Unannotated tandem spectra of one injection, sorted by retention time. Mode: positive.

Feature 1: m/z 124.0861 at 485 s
ProductMz = 123.0903; 123.9672; 124.0851; 124.1561
height = 0.134; 0.131; 1.000; 0.067

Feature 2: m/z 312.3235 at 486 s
ProductMz = 185.1180; 230.1383; 270.2725
height = 0.505; 0.376; 1.000

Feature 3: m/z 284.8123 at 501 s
ProductMz = 239.0996; 243.2808; 265.2473; 279.9075; 283.1570
height = 1.000; 0.800; 0.677; 0.985; 0.769

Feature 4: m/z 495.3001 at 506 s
ProductMz = 297.1683; 352.9645; 479.0488; 495.2969
height = 0.039; 0.074; 0.085; 1.000

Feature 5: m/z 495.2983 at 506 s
ProductMz = 284.8145; 311.1835; 355.1209; 455.2572; 495.3016
height = 0.101; 0.063; 0.081; 0.041; 1.000

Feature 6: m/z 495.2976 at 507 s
ProductMz = 109.0616; 132.9832; 221.0996; 240.2301; 267.1190; 269.9858; 388.8165; 389.1828; 404.7068; 473.9547; 493.2314; 493.5254; 493.5688; 495.3012
height = 0.077; 0.122; 0.082; 0.065; 0.075; 0.095; 0.091; 0.075; 0.048; 0.071; 0.072; 0.105; 0.106; 1.000

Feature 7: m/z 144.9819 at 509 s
ProductMz = 103.9583; 121.9650; 144.9796
height = 0.173; 1.000; 0.878

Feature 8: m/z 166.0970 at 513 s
ProductMz = 125.0938; 166.0954
height = 0.149; 1.000

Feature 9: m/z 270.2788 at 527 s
ProductMz = 129.9860; 270.2781
height = 0.062; 1.000

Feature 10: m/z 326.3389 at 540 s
ProductMz = 158.9627; 279.9050; 324.0977; 326.3369
height = 0.065; 0.026; 0.068; 1.000

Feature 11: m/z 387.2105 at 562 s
ProductMz = 199.0933; 291.2560; 339.3413
height = 0.575; 1.000; 0.675

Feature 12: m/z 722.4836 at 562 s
ProductMz = 87.0464; 117.0880; 251.0453; 327.0748; 383.1389; 384.1455; 396.3905; 439.2024; 440.1501; 440.2157; 495.2641; 551.3260; 552.3059; 607.3827; 608.3865; 633.9122; 663.4493; 664.3472; 664.4456; 665.4408; 665.5031; 685.4353
height = 0.128; 0.165; 0.112; 0.349; 0.401; 0.168; 0.114; 0.689; 0.094; 0.139; 0.592; 0.384; 0.168; 0.304; 0.350; 0.124; 1.000; 0.131; 0.636; 0.114; 0.121; 0.301

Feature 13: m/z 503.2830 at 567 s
ProductMz = 299.1431; 311.1845; 337.1196; 362.1960; 411.0022; 503.2834
height = 0.245; 0.233; 0.177; 0.201; 0.205; 1.000

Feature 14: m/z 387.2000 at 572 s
ProductMz = 227.0886; 283.1598; 299.1614; 339.3608; 341.1935; 385.2226; 385.2557; 385.2894; 387.2000
height = 0.179; 0.246; 0.189; 0.165; 0.225; 0.098; 0.295; 0.263; 1.000

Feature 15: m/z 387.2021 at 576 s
ProductMz = 158.0849; 158.9742; 169.0828; 200.0750; 283.9826; 340.0620; 341.2024; 385.2595; 387.2004
height = 0.232; 0.271; 0.304; 0.063; 0.077; 0.304; 0.203; 0.473; 1.000

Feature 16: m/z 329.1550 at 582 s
ProductMz = 162.9032; 181.0854; 193.0510; 195.1166; 207.1290; 230.0738; 267.0014; 270.2795; 272.0476; 327.2578; 329.1589
height = 0.138; 0.164; 0.202; 0.141; 0.187; 0.156; 0.115; 0.297; 0.052; 0.202; 1.000

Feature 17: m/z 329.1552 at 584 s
ProductMz = 149.0919; 171.0766; 178.0623; 180.9176; 234.8411; 245.8844; 270.2724; 285.9068; 327.1944; 329.1574
height = 0.199; 0.147; 0.114; 0.203; 0.108; 0.091; 0.157; 0.141; 0.056; 1.000

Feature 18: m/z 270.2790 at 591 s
ProductMz = 172.0333; 225.0065; 241.1037; 270.2796
height = 0.026; 0.125; 0.077; 1.000

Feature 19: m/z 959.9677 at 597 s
ProductMz = 134.0284; 265.9105; 366.6622; 391.8858; 463.0592; 629.3229; 756.7279; 825.9963; 958.0001; 959.9644
height = 0.085; 0.046; 0.027; 0.027; 0.046; 0.042; 0.038; 0.046; 0.043; 1.000

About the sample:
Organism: Staphylococcus aureus
MS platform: maXis
Preparation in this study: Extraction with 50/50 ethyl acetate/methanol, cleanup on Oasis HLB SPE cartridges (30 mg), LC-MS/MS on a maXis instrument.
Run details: material: bacterial isolate extract; extract: ethyl acetate/methanol 50/50, SPE Oasis HLB; clinical group: atopic dermatitis
Title: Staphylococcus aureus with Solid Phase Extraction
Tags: metabolomics, LC-MS
MassIVE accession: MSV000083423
